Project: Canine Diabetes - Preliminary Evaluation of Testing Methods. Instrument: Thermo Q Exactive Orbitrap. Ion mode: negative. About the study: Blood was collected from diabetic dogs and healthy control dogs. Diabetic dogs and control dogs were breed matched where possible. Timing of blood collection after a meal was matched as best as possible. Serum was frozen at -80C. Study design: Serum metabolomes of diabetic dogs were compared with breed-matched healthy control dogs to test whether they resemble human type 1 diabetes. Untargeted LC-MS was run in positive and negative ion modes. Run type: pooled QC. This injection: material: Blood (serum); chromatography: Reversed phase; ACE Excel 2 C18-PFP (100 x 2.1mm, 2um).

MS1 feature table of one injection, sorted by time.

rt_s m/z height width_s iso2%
819 353.2001 6.6e4 8 -
820 189.9314 2.1e5 185 -
820 232.9322 5.9e4 116 -
820 108.0202 4.0e4 3 -
821 92.0066 2.1e5 186 -
821 259.0357 4.6e4 3 -
821 256.0977 5.7e4 2 -
821 137.8982 4.4e4 119 -
822 313.2382 6.8e4 3 -
822 116.9622 8.8e4 4 -
824 90.9331 1.1e5 22 -
824 88.9875 4.0e4 3 -
824 119.9241 4.0e4 37 -
824 747.5669 5.7e4 108 -
824 397.2260 3.7e4 8 -
824 149.0466 3.4e4 2 -
826 150.9163 6.9e4 275 -
826 117.0606 4.4e4 4 -
826 271.2276 4.6e4 2 -
827 222.0769 5.7e4 3 -
828 108.0202 3.9e4 7 -
828 104.0252 3.8e4 2 -
829 125.0357 3.7e4 4 -
829 104.0251 3.3e4 1 -
830 105.0455 3.8e4 3 -
831 509.1240 8.9e4 112 -
831 92.0250 2.1e5 10 -
832 116.7949 4.4e4 2 -
832 187.9418 1.0e5 155 -
832 117.0605 6.2e4 4 -
832 116.7978 4.7e4 2 -
833 112.9986 1.3e5 13 -
833 433.1022 4.1e4 2 -
834 98.9389 1.8e5 36 -
834 167.0375 4.8e4 2 -
834 313.2380 4.4e4 2 -
834 211.0461 3.4e4 2 -
834 166.0396 4.9e4 2 -
834 243.1963 3.5e4 3 -
835 297.2431 4.8e4 2 -
835 820.5619 3.4e4 3 -
836 117.0602 5.2e4 2 -
836 116.7954 5.3e4 3 -
838 271.2277 4.9e4 2 -
838 145.0517 1.6e5 6 -
838 163.0624 9.8e4 2 -
838 122.0360 9.5e4 2 -
838 124.0516 9.4e4 8 -
838 132.0565 5.7e4 3 -
838 157.0517 5.3e4 5 -
838 149.0466 4.5e4 3 -
838 138.0671 4.2e4 2 -
838 108.0202 3.8e4 4 -
838 159.0672 3.4e4 1 -
838 205.9662 7.6e4 1 -
838 121.0520 5.6e4 1 -
838 117.0199 4.5e4 2 -
838 123.0564 4.4e4 7 -
838 171.0672 4.3e4 2 -
839 98.9389 2.0e5 7 -
839 257.1311 4.3e4 2 -
840 291.1601 7.9e4 3 -
840 116.7955 5.0e4 2 -
841 117.0602 5.1e4 2 -
843 116.9636 9.4e4 9 -
843 87.0082 9.8e4 87 -
844 116.7984 3.4e4 2 -
844 116.7951 4.7e4 2 -
844 112.9987 1.2e5 1 -
844 117.0621 4.0e4 1 -
845 147.9267 7.4e4 181 -
845 812.5806 3.9e4 18 -
845 738.5083 3.3e4 12 -
846 128.9285 4.4e4 87 -
847 116.7955 6.1e4 1 -
847 153.8684 1.6e5 136 -
847 117.0627 3.8e4 2 -
847 113.9265 7.6e4 238 -
847 816.5786 3.8e4 1 -
847 193.9324 3.7e4 35 -
847 212.9107 1.4e5 94 -
848 299.2590 9.9e4 3 -
848 247.1702 6.2e4 2 -
848 825.5479 1.6e5 125 -
849 361.2051 1.4e5 3 -
849 117.0603 9.9e4 1 -
849 116.7947 8.5e4 2 -
849 116.8947 1.2e5 25 -
849 120.9964 1.1e5 2 -
850 116.7982 7.3e4 2 -
850 83.9301 3.8e4 27 -
850 112.9986 1.2e5 11 -
851 271.2277 8.6e4 2 -
852 194.9057 2.1e5 255 -
852 107.0441 1.4e5 4 -
852 205.9661 7.3e4 9 -
852 148.0516 6.6e4 3 -
852 108.0202 4.3e4 4 -
852 150.0671 3.3e4 1 -
853 116.8947 1.2e5 3 -
853 116.7979 4.0e4 2 -
853 114.0196 3.8e4 20 -
854 199.8508 1.3e5 121 -
855 162.9310 1.8e5 161 -
855 85.0038 2.3e5 173 -
855 161.9353 1.3e5 121 -
855 125.0357 3.5e4 2 -
855 116.9620 1.2e5 7 -
855 239.0594 3.6e4 19 -
855 794.5452 3.4e4 1 -
856 326.1873 5.6e4 17 -
857 293.1787 1.5e5 10 -
857 102.9327 1.9e5 157 -
857 158.9408 4.9e4 90 -
858 89.0239 5.9e4 11 -
859 325.1840 2.5e5 31 -
859 82.9714 4.5e4 55 -
859 116.7947 4.0e4 2 -
859 117.0606 7.8e4 1 -
859 142.0409 3.3e4 17 -
860 510.1263 4.5e4 52 -
861 299.2589 2.0e5 2 -
861 138.0671 4.8e4 6 -
861 147.0674 3.5e4 3 -
861 145.0517 1.8e5 8 -
861 131.0364 1.2e5 11 -
861 121.0520 7.2e4 8 -
861 108.0202 5.4e4 1 -
861 149.0467 5.3e4 1 -
861 117.0201 4.9e4 2 -
861 171.0673 4.9e4 1 -
861 159.0674 4.6e4 1 -
861 125.8999 3.3e4 3 -
862 163.0625 9.3e4 3 -
862 132.0565 6.0e4 2 -
862 838.6004 6.3e4 48 -
862 553.1318 3.9e4 18 -
862 291.1602 3.8e4 2 -
863 159.9391 1.8e5 140 -
864 116.9609 1.3e5 9 -
864 257.8581 5.9e4 96 -
864 895.5515 4.2e4 41 -
865 118.0409 7.2e4 1 -
865 116.7977 5.8e4 3 -
865 149.0467 4.1e4 4 -
865 150.0671 3.8e4 1 -
865 108.0203 3.5e4 3 -
866 816.5260 3.9e4 4 -
866 116.8947 1.3e5 5 -
866 117.0598 9.3e4 2 -
866 816.5844 4.0e4 2 -
867 98.9389 2.1e5 42 -
867 116.7956 1.1e5 2 -
867 367.2461 4.2e4 2 -
867 896.4762 4.0e4 32 -
867 117.0630 4.8e4 1 -
868 116.9621 1.3e5 3 -
868 290.8534 5.9e4 96 -
869 116.8953 1.3e5 4 -
870 95.0249 3.6e4 4 -
870 117.0601 8.2e4 2 -
870 116.7951 8.1e4 2 -
870 257.2124 3.4e4 2 -
870 117.0626 6.5e4 1 -
870 116.7979 6.2e4 1 -
870 138.0671 3.8e4 3 -
871 286.9438 4.7e4 2 -
871 288.9409 4.4e4 2 -
871 269.2121 3.3e4 2 -
871 829.5776 1.5e5 116 -
871 164.8389 3.6e4 10 -
872 92.0250 2.4e5 39 -
872 116.9622 1.4e5 6 -
872 898.5797 4.5e4 90 -
872 340.8589 3.4e4 4 -
872 125.0357 3.8e4 1 -
872 794.5437 3.4e4 2 -
873 116.8948 1.4e5 2 -
873 116.7954 7.4e4 4 -
874 169.8340 1.3e5 76 -
874 116.7981 6.2e4 3 -
874 874.4905 7.5e4 78 -
874 150.0672 3.6e4 2 -
875 117.0622 5.9e4 2 -
875 820.5623 3.6e4 7 -
875 112.9986 1.1e5 13 -
875 167.8366 9.5e4 75 -
875 83.9301 3.5e4 15 -
876 295.2277 3.5e4 2 -
876 95.0248 3.5e4 3 -
877 104.0251 4.1e4 4 -
877 297.2431 3.4e4 2 -
877 116.9623 1.3e5 2 -
877 135.9026 3.5e4 6 -
878 816.5803 4.5e4 2 -
878 838.5938 4.3e4 1 -
878 138.0672 7.1e4 2 -
878 108.0203 6.7e4 2 -
878 171.0673 5.9e4 4 -
878 186.0784 5.4e4 2 -
